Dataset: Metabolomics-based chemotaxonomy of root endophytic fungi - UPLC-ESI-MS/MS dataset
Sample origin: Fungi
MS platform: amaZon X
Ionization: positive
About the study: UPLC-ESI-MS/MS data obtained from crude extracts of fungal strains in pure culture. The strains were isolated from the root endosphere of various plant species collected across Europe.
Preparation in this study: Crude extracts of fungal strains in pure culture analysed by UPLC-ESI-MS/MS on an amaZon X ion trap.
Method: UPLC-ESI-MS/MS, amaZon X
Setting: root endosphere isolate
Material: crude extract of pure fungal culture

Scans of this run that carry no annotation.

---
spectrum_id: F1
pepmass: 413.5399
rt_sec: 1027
productMz: [233.0460,244.9722,258.9765,272.9813,286.9877,301.0483,315.0591,394.2294,395.2818,396.2596]
I: [54,100,77,56,49,70,38,31,44,27]

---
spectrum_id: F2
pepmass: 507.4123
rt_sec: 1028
productMz: [195.0697,251.0912,252.0764,299.1211,349.1055,381.1404,421.1747,488.5315,489.3945,490.4197]
I: [100,91,30,52,92,44,35,64,51,37]

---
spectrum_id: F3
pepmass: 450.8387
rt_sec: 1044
productMz: [134.0846,190.1395,191.1435,210.0796,306.2026,322.1724,323.1946,378.3318,394.3365,432.3970]
I: [48,74,21,16,35,100,26,22,21,16]

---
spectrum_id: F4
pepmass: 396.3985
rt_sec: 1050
productMz: [130.1411,131.1491,134.0045,269.0952,311.1405,323.1817,340.3333,341.2984,377.2047,394.2808]
I: [100,10,16,7,13,19,90,45,13,9]

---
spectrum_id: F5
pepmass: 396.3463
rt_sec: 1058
productMz: [130.1589,134.0431,135.0242,311.1345,323.2077,324.2310,340.3528,341.3918,377.2625,394.2791]
I: [45,100,20,41,66,16,81,25,31,61]

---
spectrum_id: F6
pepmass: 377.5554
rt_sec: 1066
productMz: [158.9286,197.1422,213.1667,251.1505,253.1261,283.2086,293.1962,297.3195,304.1563,335.3626]
I: [14,20,13,38,13,31,100,20,16,17]

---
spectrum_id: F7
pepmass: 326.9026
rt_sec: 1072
productMz: [184.1361,186.1774,187.1650,188.0101,199.0886,234.1658,265.2284,284.2626,285.1355,290.0469]
I: [6,100,29,6,6,7,6,7,7,12]

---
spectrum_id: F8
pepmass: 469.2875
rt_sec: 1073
productMz: [299.2187,300.1732,328.1664,337.1308,339.1208,385.2361,412.2686,413.1763,420.2359,426.2399]
I: [38,32,37,53,100,30,29,38,42,48]

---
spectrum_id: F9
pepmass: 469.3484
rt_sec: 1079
productMz: [300.2548,326.1648,327.1872,335.1299,337.1225,339.1451,412.7654,420.2286,433.2919,433.7540]
I: [44,34,33,23,66,100,25,26,34,28]

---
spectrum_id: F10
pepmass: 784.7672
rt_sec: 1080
productMz: [503.2704,599.4132,600.5122,601.4785,602.4069,678.4216,759.1166,764.2255,772.5168,779.3533]
I: [39,82,39,100,59,35,39,36,49,46]

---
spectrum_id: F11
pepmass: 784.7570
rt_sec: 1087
productMz: [461.2406,599.5434,722.2864,732.8112,736.3441,737.9825,763.4280,763.9304,776.5240,781.9907]
I: [55,49,63,48,55,48,71,100,49,60]

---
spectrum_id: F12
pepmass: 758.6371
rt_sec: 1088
productMz: [429.0297,716.4054,735.2725,737.4727,738.5103,740.8565,741.4955,747.3349,748.1381,749.4883]
I: [100,46,40,43,42,48,38,39,40,44]
